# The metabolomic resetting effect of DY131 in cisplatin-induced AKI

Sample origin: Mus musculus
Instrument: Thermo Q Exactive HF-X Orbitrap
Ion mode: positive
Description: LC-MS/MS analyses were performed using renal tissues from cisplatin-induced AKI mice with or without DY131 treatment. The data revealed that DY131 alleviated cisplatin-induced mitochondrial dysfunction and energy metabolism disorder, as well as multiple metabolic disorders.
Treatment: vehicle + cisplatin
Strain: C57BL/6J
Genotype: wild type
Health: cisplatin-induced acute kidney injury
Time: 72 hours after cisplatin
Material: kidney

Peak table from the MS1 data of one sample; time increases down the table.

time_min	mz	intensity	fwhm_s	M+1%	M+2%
7.76	177.1	2.8e4	23	-	-
7.76	150.1	2.3e4	15	-	-
7.78	405.0	3.9e5	7	8	5
7.78	288.3	1.5e5	8	-	-
7.78	186.1	1.4e5	9	-	-
7.78	584.1	1.1e5	7	-	-
7.78	305.1	9.3e4	3	-	-
7.78	422.0	5.3e4	6	-	-
7.78	550.1	4.8e4	6	-	-
7.78	275.2	4.0e4	7	-	-
7.78	159.1	3.5e4	17	-	-
7.78	327.1	3.1e4	7	-	-
7.78	387.0	2.7e4	7	-	-
7.79	371.0	1.6e5	5	-	-
7.79	358.1	1.2e5	5	-	-
7.79	304.2	4.9e4	5	-	-
7.79	697.1	4.7e4	6	-	-
7.79	661.1	4.5e4	6	-	-
7.79	324.2	2.4e4	16	-	-
7.79	314.1	1.8e4	10	-	-
7.81	586.2	1.7e5	5	27	-
7.81	209.2	4.3e4	12	-	-
7.81	404.1	3.4e4	5	-	-
7.81	343.1	3.2e4	5	-	-
7.81	311.0	2.5e4	6	-	-
7.81	294.2	1.5e4	15	-	-
7.83	447.1	2.2e5	4	-	-
7.83	324.1	2.1e5	4	-	-
7.83	428.2	4.4e4	3	-	-
7.83	334.1	3.6e4	5	-	-
7.83	328.2	3.1e4	27	-	-
7.83	294.1	2.6e4	5	-	-
7.83	309.2	1.7e4	20	-	-
7.84	322.1	2.8e5	7	6	-
7.84	456.8	1.3e5	5	-	-
7.84	339.1	7.5e4	5	-	-
7.84	457.3	6.5e4	3	-	-
7.84	420.2	4.7e4	5	-	-
7.84	315.1	4.3e4	7	-	-
7.84	227.2	3.7e4	30	-	-
7.84	419.3	3.0e4	11	-	-
7.84	323.1	3.0e4	14	-	-
7.84	326.2	2.2e4	17	-	-
7.84	419.3	2.2e4	25	-	-
7.84	211.1	1.9e4	40	-	-
7.84	161.1	1.4e4	7	-	-
7.86	270.1	2.9e5	4	-	-
7.86	299.1	1.1e5	4	-	-
7.86	286.0	1.0e5	3	-	-
7.86	291.1	9.1e4	4	-	-
7.86	313.0	8.9e4	6	-	-
7.86	230.1	6.8e4	3	-	-
7.86	280.0	5.2e4	4	-	-
7.86	236.1	3.4e4	5	-	-
7.86	195.1	2.6e4	8	-	-
7.86	231.1	2.6e4	6	-	-
7.86	338.1	2.1e4	7	-	-
7.87	284.1	3.4e5	6	-	-
7.87	214.1	1.6e5	6	13	-
7.87	302.1	1.6e5	6	-	-
7.87	341.0	1.2e5	5	-	-
7.87	234.1	8.7e4	19	-	-
7.87	212.2	4.6e4	26	-	-
7.87	480.2	3.1e4	6	-	-
7.87	536.2	2.1e4	23	-	-
7.87	76.1	1.2e4	22	-	-
7.89	654.1	7.9e4	5	-	-
7.89	140.1	5.0e4	10	-	-
7.89	268.1	1.6e4	9	-	-
7.89	197.1	1.3e4	15	-	-
7.90	469.1	6.0e4	4	-	-
7.90	304.2	4.9e4	4	-	-
7.90	499.1	3.5e4	10	-	-
7.90	538.1	1.5e4	4	-	-
7.90	318.1	1.5e4	8	-	-
7.92	486.1	1.2e5	5	-	-
7.92	176.0	1.1e5	9	-	-
7.92	290.1	6.5e4	7	-	-
7.92	663.1	6.4e4	4	-	-
7.92	200.1	2.9e4	7	-	-
7.92	815.1	2.3e4	4	-	-
7.94	398.1	1.2e5	5	-	-
7.94	356.1	8.1e4	5	-	-
7.94	236.1	4.0e4	5	-	-
7.94	295.1	2.5e4	5	-	-
7.94	201.0	2.1e4	15	-	-
7.94	119.1	1.2e4	8	-	-
7.95	631.1	2.4e5	5	-	-
7.95	390.1	3.4e4	9	-	-
7.95	303.0	2.3e4	9	-	-
7.95	307.0	2.1e4	16	-	-
7.95	309.2	1.4e4	5	-	-
7.97	234.1	4.0e5	5	-	-
7.97	274.1	2.9e5	7	-	-
7.97	192.0	2.8e5	5	-	-
7.97	427.1	8.3e4	5	-	-
7.97	372.1	7.7e4	8	-	-
7.97	376.1	6.7e4	5	-	-
7.97	256.3	5.3e4	7	-	-
7.97	140.1	4.7e4	7	-	-
